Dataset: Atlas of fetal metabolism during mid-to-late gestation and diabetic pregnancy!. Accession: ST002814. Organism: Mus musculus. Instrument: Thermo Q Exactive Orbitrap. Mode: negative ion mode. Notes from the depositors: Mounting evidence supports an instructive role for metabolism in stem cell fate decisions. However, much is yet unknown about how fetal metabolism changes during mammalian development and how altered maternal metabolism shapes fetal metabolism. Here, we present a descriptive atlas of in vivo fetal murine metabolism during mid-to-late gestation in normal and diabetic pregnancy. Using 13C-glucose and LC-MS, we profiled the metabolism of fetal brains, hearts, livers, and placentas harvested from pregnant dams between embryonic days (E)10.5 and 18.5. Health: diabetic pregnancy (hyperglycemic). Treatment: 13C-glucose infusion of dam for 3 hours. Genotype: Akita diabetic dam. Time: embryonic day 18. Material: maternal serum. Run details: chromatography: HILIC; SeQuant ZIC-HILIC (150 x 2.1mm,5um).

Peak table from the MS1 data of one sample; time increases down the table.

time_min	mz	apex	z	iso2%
8.27	667.054	1.2e5	1	67
8.27	116.070	6.5e4	-	-
8.27	683.032	5.6e4	-	-
8.27	131.023	5.1e4	-	-
8.27	671.050	4.6e4	-	-
8.27	142.049	4.5e4	-	-
8.27	236.076	4.3e4	-	-
8.27	186.112	3.5e4	-	-
8.27	685.031	3.0e4	-	-
8.27	241.216	2.2e4	-	-
8.32	176.992	5.0e5	2	-
8.32	177.991	2.9e5	-	-
8.32	263.009	1.4e5	-	-
8.32	176.495	7.8e4	-	-
8.32	254.033	7.7e4	-	-
8.32	666.053	7.4e4	-	-
8.32	306.998	5.9e4	-	-
8.32	483.108	4.8e4	-	-
8.32	374.976	4.5e4	-	-
8.32	105.018	4.2e4	-	-
8.32	516.111	4.1e4	-	-
8.32	327.067	4.1e4	-	-
8.32	80.963	3.7e4	-	-
8.32	99.043	3.5e4	-	-
8.32	366.066	2.9e4	-	-
8.32	123.900	2.7e4	-	-
8.37	233.076	2.7e5	-	-
8.37	463.095	8.6e4	-	-
8.37	341.107	8.3e4	-	-
8.37	209.011	7.2e4	-	-
8.37	191.045	5.0e4	-	-
8.37	194.011	4.8e4	-	-
8.37	191.008	4.7e4	-	-
8.37	293.996	4.5e4	-	-
8.37	218.029	4.0e4	-	-
8.37	289.994	3.7e4	-	-
8.37	468.956	3.4e4	-	-
8.37	94.969	2.5e4	-	-
8.37	437.036	2.2e4	-	-
8.42	112.039	5.4e5	1	6
8.42	294.992	1.6e5	-	-
8.42	363.032	1.6e5	-	-
8.42	381.042	1.2e5	-	-
8.42	229.010	1.0e5	-	-
8.42	428.967	9.3e4	-	-
8.42	365.034	8.6e4	-	-
8.42	355.050	6.5e4	-	-
8.42	385.062	6.2e4	-	-
8.42	191.027	6.1e4	-	-
8.42	382.044	6.0e4	-	-
8.42	80.973	5.6e4	-	-
8.42	277.113	5.0e4	-	-
8.42	389.983	4.8e4	-	-
8.42	217.014	4.5e4	-	-
8.42	303.130	4.3e4	-	-
8.42	152.045	4.2e4	-	-
8.42	176.018	3.2e4	-	-
8.42	171.065	3.0e4	-	-
8.42	648.196	3.0e4	-	-
8.42	129.022	2.3e4	-	-
8.42	213.077	1.9e4	-	-
8.48	87.007	5.3e5	1	3
8.48	111.007	4.6e5	1	-
8.48	173.994	4.2e5	-	-
8.48	190.016	3.8e5	-	-
8.48	85.028	2.1e5	-	-
8.48	313.003	1.7e5	-	-
8.48	194.028	1.6e5	1	-
8.48	260.022	1.5e5	-	-
8.48	115.049	1.0e5	-	-
8.48	427.051	8.4e4	-	-
8.48	182.954	8.3e4	-	-
8.48	409.041	7.3e4	-	-
8.48	337.040	7.2e4	1	-
8.48	404.065	6.7e4	-	-
8.48	661.060	6.7e4	-	-
8.48	197.038	6.3e4	-	-
8.48	696.009	5.7e4	-	-
8.48	212.039	5.7e4	-	-
8.48	369.980	5.5e4	-	-
8.48	130.997	5.1e4	-	-
8.48	129.002	4.7e4	-	-
8.48	312.006	4.4e4	-	-
8.48	174.495	4.0e4	-	-
8.48	386.054	4.0e4	-	-
8.48	400.054	3.6e4	-	-
8.48	215.049	3.3e4	-	-
8.48	134.034	3.0e4	-	-
8.48	678.037	2.9e4	-	-
8.48	407.075	2.7e4	-	-
8.48	184.953	2.3e4	-	-
8.53	166.013	2.8e5	-	-
8.53	165.039	2.7e5	1	-
8.53	390.979	2.0e5	1	-
8.53	372.969	1.3e5	-	-
8.53	368.983	1.1e5	-	-
8.53	190.948	9.2e4	-	-
8.53	122.023	8.9e4	-	-
8.53	191.048	8.1e4	-	-
8.53	83.012	7.0e4	-	-
8.53	422.076	6.2e4	-	-
8.53	539.027	5.5e4	-	-
8.53	167.056	4.4e4	-	-
8.53	370.978	4.3e4	-	-
8.53	677.037	4.0e4	-	-
8.53	208.949	3.9e4	-	-
8.53	701.156	3.7e4	-	-
8.53	184.893	3.6e4	-	-
8.53	208.045	3.5e4	-	-
8.53	209.039	2.7e4	-	-
8.53	94.954	2.5e4	-	-
8.53	450.946	2.3e4	-	-
8.53	311.167	1.8e4	-	-
8.59	175.023	1.8e5	1	-
8.59	241.011	1.8e5	-	-
8.59	563.184	9.7e4	-	-
8.59	120.011	9.4e4	-	-
8.59	258.037	9.0e4	-	-
8.59	163.023	8.6e4	-	-
8.59	117.031	8.4e4	-	-
8.59	210.027	8.2e4	-	-
8.59	115.002	7.6e4	-	-
8.59	174.050	7.5e4	-	-
8.59	171.040	6.8e4	-	-
8.59	260.998	6.8e4	-	-
8.59	505.078	6.6e4	-	-
8.59	178.033	5.8e4	-	-
8.59	152.979	5.6e4	-	-
8.59	521.054	5.5e4	-	-
8.59	553.074	4.8e4	-	-
8.59	191.087	4.5e4	-	-
8.59	213.000	4.4e4	-	-
8.59	189.050	4.1e4	-	-
8.59	569.051	3.9e4	-	-
8.59	371.972	3.8e4	-	-
8.59	246.015	3.7e4	-	-
8.59	182.974	3.4e4	-	-
8.59	178.070	3.2e4	-	-
8.59	123.047	3.0e4	-	-
8.59	293.011	2.9e4	-	-
8.59	291.119	2.7e4	-	-
8.59	129.037	1.9e4	-	-
8.59	124.039	1.8e4	-	-
8.59	247.007	1.7e4	-	-
8.64	185.075	3.8e5	-	-
8.64	73.028	2.7e5	1	-
8.64	99.007	2.3e5	1	-
8.64	253.049	1.9e5	-	-
8.64	352.144	1.3e5	-	-
8.64	545.173	1.2e5	-	-
8.64	260.992	1.1e5	-	-
8.64	251.002	1.0e5	-	-
8.64	147.009	1.0e5	-	-
8.64	328.979	9.6e4	-	-
8.64	382.994	8.3e4	-	-
8.64	147.049	7.8e4	-	-
8.64	167.064	7.6e4	-	-
8.64	229.092	6.5e4	-	-
8.64	335.137	5.7e4	-	-
8.64	147.022	5.5e4	-	-
8.64	129.991	3.9e4	-	-
8.64	198.953	3.8e4	-	-
8.64	184.071	3.3e4	-	-
8.64	689.187	2.8e4	-	-
8.64	357.102	2.8e4	-	-
8.64	129.057	2.7e4	-	-
8.64	149.053	2.3e4	-	-
8.64	259.092	1.9e4	-	-
8.64	527.059	1.8e4	-	-
8.69	429.967	1.3e5	1	-
8.69	117.004	1.1e5	-	-
8.69	259.012	8.8e4	-	-
8.69	182.991	8.3e4	-	-
8.69	364.983	8.2e4	-	-
8.69	172.956	8.0e4	-	-
8.69	117.051	7.7e4	-	-
8.69	375.129	7.3e4	-	-
8.69	313.170	7.2e4	-	-
8.69	105.036	6.4e4	-	-
8.69	261.027	5.9e4	-	-
8.69	667.206	5.8e4	-	-
8.69	172.023	4.6e4	-	-
8.69	467.956	4.3e4	-	-
8.69	683.184	3.7e4	-	-
8.69	223.044	3.6e4	-	-
8.69	251.074	2.9e4	-	-
8.69	757.999	2.4e4	-	-
8.69	222.006	2.3e4	-	-
8.69	157.013	2.3e4	-	-
8.69	258.920	2.2e4	-	-
8.69	147.039	2.2e4	-	-
8.69	206.045	2.1e4	-	-
8.69	250.144	2.0e4	-	-
8.69	151.038	1.6e4	-	-
8.69	141.018	1.6e4	-	-
8.75	261.072	3.0e5	-	-
8.75	307.150	2.7e5	1	16
8.75	398.128	2.2e5	-	-
8.75	103.029	1.8e5	-	-
8.75	351.011	1.6e5	-	-
